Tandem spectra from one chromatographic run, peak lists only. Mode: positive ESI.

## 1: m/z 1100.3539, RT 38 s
data = {276.3231: 6, 444.1502: 6, 479.9144: 7, 543.9459: 6, 612.1931: 20, 613.1952: 6, 626.3109: 6, 630.1575: 6, 638.2105: 10, 656.2203: 11, 695.1608: 10, 855.2092: 9, 1020.2979: 12, 1038.3114: 62, 1039.3119: 26, 1056.3302: 28, 1064.3269: 26, 1065.3322: 8, 1081.3481: 9, 1082.3409: 100, 1083.3436: 55, 1100.3550: 75}

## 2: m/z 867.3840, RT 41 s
data = {171.0766: 8, 268.1295: 5, 414.1986: 18, 438.1991: 12, 454.1935: 5, 511.2515: 100, 512.2548: 19, 568.2736: 5, 606.2892: 6, 681.3213: 83, 682.3236: 19, 867.3887: 5}

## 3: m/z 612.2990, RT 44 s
data = {171.0765: 17, 189.0871: 10, 268.1294: 12, 286.1399: 100, 287.1436: 9, 343.1615: 5, 381.1781: 3, 456.2091: 61, 457.2125: 11}

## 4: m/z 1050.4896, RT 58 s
data = {305.1608: 7, 333.1561: 4, 903.4282: 4, 921.4434: 100, 922.4462: 32, 1032.4771: 29, 1033.4801: 12, 1050.4750: 19}

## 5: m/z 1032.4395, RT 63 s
data = {114.1529: 1, 174.9877: 1, 255.7200: 1, 358.3728: 1, 390.3476: 2, 405.3766: 1, 416.1573: 10, 444.1531: 4, 550.2761: 1, 552.7992: 1, 588.4673: 1, 598.8871: 1, 616.2386: 2, 933.4073: 3, 937.3867: 2, 955.3920: 2, 1014.4273: 14, 1015.4177: 13, 1016.4183: 2, 1032.4393: 100}

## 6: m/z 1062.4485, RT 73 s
data = {373.1152: 1, 414.1426: 1, 415.1254: 2, 416.1566: 1, 432.1513: 10, 433.1555: 1, 460.1466: 5, 478.1584: 1, 632.2343: 1, 703.2681: 1, 760.2901: 1, 861.3406: 1, 904.3790: 1, 915.4069: 1, 932.3775: 1, 941.3722: 1, 947.4262: 1, 967.3912: 1, 968.3894: 1, 985.4007: 2, 986.4033: 1, 1002.4287: 1, 1003.4162: 3, 1004.4182: 1, 1018.4225: 2, 1019.4324: 1, 1026.4243: 1, 1027.4148: 1, 1044.4384: 9, 1045.4260: 12, 1046.4293: 3, 1062.4492: 100}

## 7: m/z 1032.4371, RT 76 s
data = {109.1148: 2, 149.9557: 1, 168.2050: 2, 178.1124: 2, 193.9122: 2, 198.7641: 2, 397.0761: 2, 399.1308: 2, 416.1573: 8, 417.1577: 2, 444.1531: 3, 690.2728: 2, 821.6877: 2, 955.3913: 2, 1014.4260: 12, 1015.4215: 12, 1016.4146: 3, 1032.4385: 100}

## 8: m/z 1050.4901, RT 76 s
data = {333.1557: 4, 505.2383: 3, 710.1556: 3, 818.2999: 4, 827.3768: 3, 921.4423: 100, 922.4441: 41, 953.8168: 4, 1032.4764: 36, 1033.4766: 17, 1050.4897: 35}

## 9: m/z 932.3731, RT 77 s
data = {373.1151: 3, 432.1515: 16, 460.1464: 9, 817.3088: 13, 833.3425: 9, 843.3238: 8, 860.3528: 17, 861.3398: 24, 862.3381: 5, 886.3669: 8, 887.3518: 9, 888.3477: 11, 889.3469: 4, 904.3795: 100, 905.3835: 35, 914.3575: 12, 915.3515: 3, 932.3745: 48}

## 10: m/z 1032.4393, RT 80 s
data = {134.9561: 1, 272.7536: 1, 280.9825: 1, 347.4042: 1, 398.1481: 1, 399.1309: 3, 416.1562: 9, 444.1520: 4, 508.1960: 1, 616.2366: 1, 874.3725: 1, 948.4000: 1, 955.3883: 2, 956.4004: 1, 1014.4270: 14, 1015.4171: 16, 1016.4164: 2, 1032.4387: 100}

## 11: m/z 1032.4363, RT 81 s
data = {138.9119: 1, 211.2280: 1, 245.2880: 1, 309.9160: 1, 410.2426: 1, 414.0334: 1, 416.1563: 10, 444.1522: 4, 445.1565: 2, 544.0553: 1, 731.9183: 1, 807.3144: 1, 933.4097: 2, 972.4216: 2, 988.4125: 3, 997.4070: 2, 1014.4301: 13, 1015.4189: 13, 1016.4162: 2, 1032.4390: 100}

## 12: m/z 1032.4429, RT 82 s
data = {142.9299: 1, 217.8993: 1, 398.1460: 2, 399.1302: 2, 416.1570: 12, 442.2877: 1, 444.1523: 7, 554.8896: 1, 632.2228: 1, 744.2939: 1, 867.2149: 1, 933.4050: 2, 955.3965: 2, 972.4164: 2, 988.4130: 3, 1014.4265: 14, 1015.4166: 14, 1016.4184: 3, 1032.4391: 100}

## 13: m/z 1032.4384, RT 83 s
data = {254.1282: 1, 294.0288: 1, 317.1246: 1, 377.6564: 1, 398.1468: 2, 399.1311: 3, 399.8908: 1, 407.9207: 1, 416.1560: 10, 444.1255: 1, 444.1516: 5, 462.1618: 1, 518.3655: 1, 616.2375: 1, 933.4049: 2, 937.3801: 2, 938.3674: 1, 955.3926: 3, 956.3995: 2, 988.4122: 2, 996.4233: 2, 1014.4284: 17, 1015.4166: 16, 1016.4142: 1, 1032.4385: 100}

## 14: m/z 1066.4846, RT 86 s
data = {152.1435: 3, 305.1608: 9, 333.1553: 9, 421.8426: 4, 505.2420: 5, 538.5496: 3, 613.3896: 3, 649.1044: 3, 723.3480: 3, 733.9820: 4, 806.3865: 5, 893.4290: 5, 918.4467: 5, 919.4506: 4, 921.4429: 100, 922.4429: 35, 935.4523: 11, 936.4613: 94, 937.4645: 51, 938.4655: 11, 951.5540: 4, 1030.4567: 4, 1038.0077: 3, 1046.4596: 4, 1047.4948: 34, 1048.4760: 58, 1049.4811: 18, 1066.4866: 67}

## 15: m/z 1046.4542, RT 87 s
data = {317.1248: 1, 398.1463: 2, 399.1297: 2, 416.1566: 12, 417.1607: 1, 426.1414: 1, 427.1232: 1, 444.1516: 6, 445.1566: 1, 461.1786: 1, 616.2354: 1, 744.2950: 1, 888.3838: 1, 916.3801: 1, 947.4218: 2, 948.4265: 1, 951.3983: 1, 952.3806: 1, 969.4069: 2, 970.4111: 1, 986.4327: 1, 987.4310: 1, 1002.4282: 2, 1003.4333: 1, 1010.4357: 1, 1011.4210: 1, 1028.4437: 15, 1029.4344: 14, 1030.4315: 3, 1046.4543: 100}

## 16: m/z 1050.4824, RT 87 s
data = {305.1613: 7, 333.1574: 4, 417.1614: 3, 921.4433: 100, 922.4464: 33, 1031.4513: 6, 1032.4755: 42, 1033.4806: 18, 1050.4812: 48}

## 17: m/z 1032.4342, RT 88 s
data = {119.0485: 4, 204.0871: 4, 399.1292: 7, 416.1568: 19, 417.1409: 21, 444.1515: 8, 445.1361: 13, 448.3723: 4, 877.2925: 5, 889.3684: 5, 933.4045: 7, 956.3757: 5, 957.3786: 6, 1014.4214: 21, 1015.4172: 26, 1016.4174: 21, 1032.4407: 100}

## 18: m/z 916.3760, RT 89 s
data = {416.1566: 17, 444.1517: 10, 744.2935: 4, 801.3147: 11, 817.3486: 10, 827.3309: 9, 828.3669: 3, 844.3580: 16, 845.3441: 27, 846.3475: 6, 870.3743: 14, 871.3640: 7, 872.3535: 13, 873.3579: 4, 888.3849: 100, 889.3874: 32, 898.3692: 10, 899.3655: 5, 916.3794: 44}

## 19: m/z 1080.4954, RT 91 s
data = {305.1612: 6, 333.1562: 4, 935.4588: 100, 936.4617: 32, 1062.4860: 38, 1063.4884: 15, 1080.4965: 41}

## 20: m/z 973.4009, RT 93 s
data = {343.1040: 21, 344.1077: 2, 371.0990: 9, 372.1019: 1, 388.1253: 1, 389.1096: 1, 543.1840: 1, 614.2211: 1, 671.2427: 2, 772.2884: 1, 815.3314: 1, 843.3284: 1, 878.3438: 1, 896.3539: 5, 897.3564: 2, 913.3820: 2, 914.3888: 1, 929.3762: 2, 930.3801: 1, 931.3901: 1, 955.3907: 6, 956.3951: 2, 973.4015: 100}

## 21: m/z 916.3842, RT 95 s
data = {416.1567: 20, 444.1523: 10, 801.3146: 11, 802.3178: 3, 817.3478: 6, 827.3293: 10, 844.3593: 17, 845.3430: 26, 846.3484: 5, 870.3759: 10, 871.3652: 8, 872.3525: 11, 873.3569: 4, 888.3848: 100, 889.3883: 34, 898.3699: 11, 899.3667: 5, 916.3795: 42}

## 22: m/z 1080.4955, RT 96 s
data = {305.1612: 7, 333.1558: 4, 935.4590: 100, 936.4619: 29, 1062.4861: 41, 1063.4889: 14, 1080.4967: 40}

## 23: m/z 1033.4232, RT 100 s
data = {415.1298: 1, 417.1408: 15, 417.1684: 1, 418.1452: 1, 445.1355: 5, 446.1390: 1, 463.1464: 1, 549.5815: 1, 617.2231: 1, 745.2797: 1, 903.3465: 1, 956.3771: 4, 957.3774: 1, 964.5725: 1, 973.4066: 1, 974.4073: 1, 989.3948: 2, 990.3952: 1, 1015.4112: 6, 1016.4151: 2, 1033.4232: 100}

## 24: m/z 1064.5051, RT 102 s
data = {305.1607: 5, 333.1556: 4, 417.1415: 4, 800.3885: 3, 917.4462: 4, 935.4585: 100, 936.4612: 29, 1046.4918: 38, 1047.4993: 14, 1064.4963: 26}

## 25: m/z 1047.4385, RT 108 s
data = {399.1301: 1, 417.1407: 13, 418.1441: 2, 445.1357: 6, 446.1400: 1, 617.2217: 1, 688.2579: 1, 745.2799: 1, 846.3302: 1, 889.3712: 1, 917.3649: 2, 947.4221: 1, 970.3909: 3, 971.3970: 1, 987.4175: 1, 988.4152: 1, 1003.4146: 2, 1004.4120: 1, 1005.4302: 1, 1029.4275: 6, 1030.4326: 3, 1047.4385: 100}

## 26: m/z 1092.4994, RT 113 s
data = {103.0436: 2, 146.0586: 2, 152.0569: 3, 169.1707: 2, 291.8900: 2, 301.1507: 2, 303.2215: 2, 306.1302: 2, 393.3248: 2, 420.1551: 2, 462.1979: 11, 471.2213: 6, 490.1943: 3, 622.3200: 4, 662.2780: 4, 675.6314: 2, 867.4031: 2, 935.4542: 6, 1064.4960: 3, 1074.4855: 5, 1092.4960: 100}

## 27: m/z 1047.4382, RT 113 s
data = {124.0637: 1, 129.1026: 3, 152.0568: 3, 368.1579: 1, 400.2094: 1, 417.1418: 11, 418.1447: 3, 445.1362: 4, 688.4333: 1, 741.3340: 1, 849.7054: 1, 894.2910: 2, 947.2149: 1, 970.3898: 4, 1003.4181: 1, 1029.4250: 6, 1030.4270: 2, 1047.4387: 100}

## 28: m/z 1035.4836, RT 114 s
data = {387.1674: 5, 404.1930: 5, 405.1765: 11, 415.1620: 3, 432.1884: 2, 433.1707: 4, 877.4121: 2, 887.3908: 3, 905.4075: 2, 999.4497: 4, 1017.4650: 63, 1018.4678: 22, 1035.4795: 100}

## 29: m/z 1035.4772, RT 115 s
data = {364.1517: 1, 387.1682: 2, 404.1929: 1, 405.1770: 10, 406.1807: 1, 415.1620: 1, 432.1881: 1, 433.1722: 6, 605.2562: 2, 676.2953: 1, 733.3177: 1, 806.3666: 1, 816.3558: 1, 834.3660: 2, 877.4076: 1, 887.3892: 1, 905.4012: 2, 906.3990: 1, 958.4276: 1, 991.4524: 2, 999.4561: 1, 1017.4648: 23, 1018.4687: 7, 1035.4763: 100}

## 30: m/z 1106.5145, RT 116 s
data = {110.1387: 1, 146.1123: 1, 151.1417: 2, 243.1308: 1, 476.2138: 11, 477.2183: 3, 504.2101: 6, 564.6642: 2, 676.2959: 4, 795.1167: 2, 818.8550: 2, 905.4033: 2, 920.8715: 1, 976.4383: 2, 1029.4554: 2, 1046.4921: 2, 1062.4872: 2, 1088.4998: 4, 1089.5081: 2, 1106.5125: 100}

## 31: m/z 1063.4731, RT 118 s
data = {371.1722: 15, 399.1670: 8, 571.2524: 5, 871.3958: 6, 983.4595: 6, 1001.4695: 100, 1002.4727: 34, 1045.4606: 4, 1063.4713: 33}

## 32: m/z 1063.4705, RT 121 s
data = {371.1721: 17, 399.1666: 7, 571.2495: 6, 642.2842: 4, 800.3591: 3, 843.3998: 4, 871.3907: 4, 935.4559: 6, 983.4582: 5, 1001.4694: 100, 1002.4731: 39, 1045.4630: 4, 1046.4814: 6, 1063.4701: 36}

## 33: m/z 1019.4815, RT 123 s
data = {371.1719: 11, 399.1666: 3, 1001.4690: 100, 1002.4722: 34}

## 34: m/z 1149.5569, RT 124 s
data = {167.0996: 4, 172.8544: 4, 226.1181: 7, 234.0098: 5, 284.1236: 4, 301.1509: 28, 348.9226: 4, 396.1878: 12, 471.2201: 100, 472.2236: 7, 481.2397: 5, 481.2746: 5, 481.6869: 4, 509.2362: 26, 542.2567: 7, 613.3087: 4, 627.8677: 4, 637.5499: 4, 641.3679: 5, 651.3449: 16, 679.3380: 13, 697.4402: 4, 712.3271: 6, 799.9465: 5, 809.3788: 49, 810.3810: 11, 866.3961: 5, 979.4455: 43, 980.4499: 11, 1149.5469: 11}

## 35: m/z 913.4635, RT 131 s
data = {155.0813: 4, 171.0763: 6, 284.1253: 4, 355.1978: 6, 384.2260: 4, 397.1724: 4, 397.2087: 3, 412.2203: 5, 460.2405: 8, 517.2624: 6, 525.2650: 4, 610.3187: 9, 620.3041: 6, 630.3094: 15, 631.3120: 5, 638.3157: 9, 667.3411: 3, 677.3259: 7, 695.3363: 7, 696.8279: 3, 725.3464: 4, 743.3578: 100, 744.3610: 29, 790.4085: 3, 800.3820: 11, 801.3809: 5, 808.4204: 10, 809.4228: 4, 865.3643: 3, 913.4624: 13}

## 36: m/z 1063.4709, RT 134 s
data = {371.1716: 13, 399.1665: 8, 571.2527: 4, 871.3962: 4, 983.4598: 5, 1001.4694: 100, 1002.4725: 39, 1045.4596: 4, 1063.4698: 33}

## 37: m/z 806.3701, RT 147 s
data = {120.0807: 4, 143.0816: 4, 171.0766: 19, 188.1031: 21, 214.1186: 6, 242.1138: 35, 244.1295: 5, 260.1240: 4, 272.1244: 14, 297.1560: 5, 299.1353: 5, 315.1658: 4, 343.1613: 4, 355.1615: 4, 357.1407: 88, 358.1434: 6, 396.1513: 9, 414.1621: 24, 418.2089: 18, 431.1895: 7, 438.1985: 5, 446.2048: 12, 467.2253: 18, 485.2356: 35, 495.2199: 17, 513.2307: 37, 514.2327: 6, 543.2191: 6, 584.2684: 19, 585.2703: 4, 602.2784: 100, 603.2811: 25, 618.2532: 4, 689.3253: 7, 699.3085: 8, 717.3212: 6}

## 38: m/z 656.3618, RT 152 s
data = {143.0817: 3, 171.0765: 22, 199.1440: 4, 214.1190: 3, 227.1392: 5, 242.1136: 31, 284.1607: 9, 302.1713: 100, 303.1748: 9, 327.2029: 28, 328.2067: 3, 355.1978: 24, 373.2080: 5, 487.2513: 4, 525.2672: 3, 543.2775: 23, 544.2819: 4, 656.3623: 33}

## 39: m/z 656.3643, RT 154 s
data = {120.0808: 4, 129.1021: 5, 143.0815: 4, 171.0765: 24, 199.1438: 4, 227.1392: 6, 242.1137: 29, 284.1607: 12, 302.1712: 100, 303.1747: 8, 327.2029: 30, 355.1979: 26, 356.2010: 4, 373.2093: 5, 487.2516: 4, 525.2666: 3, 543.2775: 25, 544.2812: 5, 656.3616: 33}

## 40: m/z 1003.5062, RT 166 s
data = {214.1184: 24, 228.1349: 28, 271.1404: 59, 282.1815: 20, 299.2076: 43, 327.2031: 60, 342.2141: 41, 370.2080: 45, 381.2501: 17, 398.1664: 37, 398.2773: 19, 412.1830: 22, 416.1780: 16, 426.2717: 32, 442.2303: 19, 470.2249: 27, 475.2510: 18, 483.2562: 29, 484.2411: 21, 493.2404: 17, 501.2678: 52, 511.2517: 80, 529.2614: 100, 580.3094: 31, 583.3087: 25, 597.3363: 23, 600.3354: 20, 610.3209: 38, 628.3307: 67, 667.3405: 21, 685.3524: 17, 764.3544: 18, 781.3846: 23, 782.3669: 46, 799.3935: 19, 898.4590: 42}

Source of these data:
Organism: Pseudomonas sp. GV062
Acquired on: Q Exactive
Study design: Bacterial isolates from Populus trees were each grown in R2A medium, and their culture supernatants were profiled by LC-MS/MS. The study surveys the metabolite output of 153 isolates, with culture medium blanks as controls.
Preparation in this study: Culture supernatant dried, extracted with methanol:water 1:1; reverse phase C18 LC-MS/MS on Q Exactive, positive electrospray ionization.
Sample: method: C18 reverse phase, positive mode, Q Exactive; extract: methanol-water (1:1); strain: Pseudomonas sp. GV062; material: culture supernatant; medium: R2A
Dataset: Populus trees 153 microbial isolates
MassIVE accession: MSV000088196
